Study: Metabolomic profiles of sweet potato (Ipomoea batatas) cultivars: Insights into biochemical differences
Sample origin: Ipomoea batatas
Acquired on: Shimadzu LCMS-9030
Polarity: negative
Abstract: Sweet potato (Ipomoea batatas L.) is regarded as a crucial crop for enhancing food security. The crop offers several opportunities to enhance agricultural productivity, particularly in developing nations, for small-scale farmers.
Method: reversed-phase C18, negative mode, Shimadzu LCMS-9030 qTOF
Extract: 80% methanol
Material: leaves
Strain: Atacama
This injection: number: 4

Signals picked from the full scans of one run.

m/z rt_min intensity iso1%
451.0598 2.24 1.2e3 -
355.0968 2.26 2.1e3 -
728.1986 2.26 1.1e3 -
707.1835 2.28 1.6e3 41
723.1789 2.29 1.5e3 -
120.9960 2.29 3.2e3 -
497.0614 2.30 1.4e3 -
208.0542 2.30 1.4e3 -
307.0260 2.32 2.0e3 -
438.0734 2.32 1.9e3 -
377.0850 2.32 1.1e3 -
739.1740 2.32 2.2e3 -
427.0418 2.33 2.1e3 -
391.0652 2.33 2.2e3 -
655.1353 2.33 1.6e3 -
332.0591 2.34 1.2e3 -
468.0006 2.34 1.5e3 -
761.1563 2.35 1.3e3 -
415.0887 2.35 1.3e3 -
365.0580 2.36 1.0e3 -
459.0525 2.36 1.5e3 -
467.0548 2.37 1.5e3 -
367.0652 2.38 1.4e3 -
377.0855 2.38 1.2e3 -
299.0774 2.40 2.1e3 -
343.0979 2.42 1.4e3 -
327.0727 2.43 1.6e3 -
365.0606 2.43 1.2e3 -
153.0190 2.45 3.2e3 -
241.1082 2.46 1.5e3 -
465.1044 2.46 1.5e3 -
313.0932 2.46 1.1e3 -
511.1099 2.47 2.0e3 -
705.1686 2.48 2.2e3 -
327.0786 2.51 1.3e3 -
220.0613 2.52 1.7e3 -
174.9558 2.53 1.3e3 -
389.0882 2.54 1.2e3 -
285.0617 2.55 1.1e3 -
175.0609 2.56 2.0e3 -
399.0938 2.68 1.4e3 -
299.0986 2.70 1.0e3 -
377.0856 2.70 1.3e3 -
379.0799 2.75 1.0e3 -
485.0920 2.75 1.6e3 -
298.8072 2.78 1.3e3 -
418.1076 2.79 3.0e3 -
411.0911 2.79 2.3e3 -
126.9045 2.79 4.0e3 -
344.1070 2.82 2.2e3 -
539.1165 2.82 1.5e3 -
511.1103 2.84 1.2e3 -
323.9575 2.87 1.6e3 -
247.0223 2.91 3.3e3 -
574.0428 2.91 1.2e3 -
278.9600 2.92 1.2e3 -
439.0604 2.92 1.1e3 -
135.0074 2.92 2.9e3 -
479.9768 2.92 1.1e3 -
367.0640 2.93 3.9e3 -
134.0369 2.93 1.5e3 -
515.1413 2.94 2.9e3 -
443.0579 2.96 2.1e3 27
707.3495 2.96 1.2e3 -
697.1918 2.97 1.3e3 -
178.9937 2.97 1.3e3 -
422.0790 2.98 3.3e3 -
717.1664 2.98 3.1e3 -
541.1170 2.98 3.1e3 49
411.0469 2.98 2.1e3 -
437.0430 2.98 1.7e3 -
553.1197 2.98 1.8e3 -
696.1876 2.98 2.5e3 -
707.8363 2.99 1.1e3 -
135.0074 3.00 1.2e3 -
533.1306 3.00 2.5e3 33
707.9643 3.00 1.2e3 -
708.0183 3.00 1.2e3 -
708.1174 3.01 2.3e3 -
708.9591 3.01 1.7e3 -
587.0456 3.01 1.5e3 -
708.3767 3.01 1.9e3 -
391.0455 3.02 1.3e3 -
353.9663 3.02 1.2e3 -
473.0405 3.02 1.9e3 -
531.1152 3.02 1.4e3 -
707.9828 3.02 1.3e3 -
354.7681 3.02 1.1e3 -
751.1495 3.03 2.4e3 -
708.0635 3.03 1.4e3 -
353.7877 3.04 1.7e3 -
707.7830 3.04 1.6e3 -
707.9539 3.04 2.2e3 -
707.7665 3.05 2.2e3 -
708.3578 3.05 1.7e3 -
707.8167 3.05 1.7e3 -
858.2412 3.06 2.0e3 -
707.6395 3.06 1.9e3 -
709.5346 3.06 1.3e3 -
708.9956 3.07 3.9e3 -
707.6794 3.07 1.2e3 -
746.1418 3.08 1.7e3 -
353.7456 3.08 1.4e3 -
708.0559 3.08 1.4e3 -
707.1047 3.08 1.3e3 -
352.0758 3.08 1.0e3 -
355.2307 3.09 1.1e3 -
708.3551 3.10 1.3e3 -
353.0081 3.11 4.4e3 -
857.2375 3.11 3.8e3 -
708.0803 3.11 1.3e3 75
708.1130 3.12 1.7e3 -
708.9477 3.12 2.4e3 -
353.3668 3.13 2.0e3 -
352.0793 3.13 1.7e3 -
708.9021 3.13 3.5e3 -
389.0647 3.13 1.8e3 -
921.6798 3.13 1.5e3 -
353.6988 3.14 2.3e3 -
708.5527 3.14 1.4e3 -
707.0515 3.14 1.1e3 -
353.6622 3.14 2.5e3 -
353.5534 3.14 2.5e3 -
707.9614 3.14 2.3e3 -
709.5878 3.14 1.7e3 -
721.1635 3.14 1.5e3 -
732.1733 3.15 2.4e3 24
353.5393 3.15 1.5e3 -
932.6700 3.15 1.1e3 61
914.1969 3.15 1.0e3 -
354.8666 3.15 1.1e3 -
355.1794 3.15 1.2e3 -
710.1272 3.16 1.5e3 -
354.5404 3.16 1.3e3 -
707.5801 3.16 1.2e3 -
708.8661 3.16 2.4e3 65
353.5949 3.16 2.3e3 -
715.1706 3.16 1.8e3 -
744.6315 3.16 1.5e3 -
708.9565 3.17 3.5e3 41
353.4845 3.17 3.4e3 -
353.7876 3.17 2.4e3 -
193.0605 3.17 1.2e3 -
161.0240 3.17 1.1e3 -
763.1046 3.17 1.1e3 -
354.4836 3.17 1.6e3 -
709.7761 3.17 1.6e3 -
708.8037 3.17 1.9e3 -
709.6245 3.17 1.4e3 104
710.5990 3.17 1.2e3 -
325.0931 3.18 2.2e3 -
707.7105 3.18 2.2e3 103
354.3660 3.18 1.9e3 -
353.4152 3.18 1.6e3 -
708.7384 3.18 1.4e3 -
354.7886 3.18 1.2e3 -
709.6999 3.18 1.1e3 -
708.7683 3.18 2.6e3 -
353.6221 3.18 2.5e3 -
353.8306 3.18 2.3e3 -
353.4301 3.18 2.1e3 -
707.9387 3.18 2.0e3 85
354.7199 3.18 1.7e3 -
708.6784 3.18 1.4e3 -
708.4270 3.18 1.1e3 -
914.6984 3.18 1.1e3 -
709.0546 3.18 3.5e3 39
707.7793 3.18 3.3e3 -
709.0243 3.18 2.8e3 62
707.8425 3.18 2.3e3 -
707.8756 3.19 3.5e3 -
709.5440 3.19 2.1e3 -
709.4513 3.19 1.7e3 -
922.1819 3.19 1.5e3 71
709.4924 3.19 1.4e3 96
707.6117 3.19 2.4e3 60
708.8338 3.19 2.2e3 64
707.9021 3.19 2.0e3 -
708.5824 3.19 1.7e3 -
708.6450 3.19 1.5e3 -
708.4902 3.19 1.5e3 -
353.5093 3.20 3.5e3 -
708.9347 3.20 2.0e3 -
354.7468 3.20 1.7e3 -
709.5596 3.20 1.6e3 46
710.1184 3.20 1.5e3 -
353.5770 3.20 3.5e3 -
707.7449 3.20 3.0e3 -
707.3900 3.20 3.0e3 -
711.1943 3.20 3.7e3 -
353.9438 3.20 2.3e3 75
353.5402 3.20 1.8e3 -
436.0736 3.20 1.5e3 -
709.4073 3.20 1.3e3 -
354.6336 3.20 1.1e3 -
723.1782 3.20 1.0e3 -
762.1035 3.21 2.2e3 -
353.9664 3.21 1.8e3 -
353.8982 3.21 1.5e3 -
709.3069 3.21 1.1e3 122
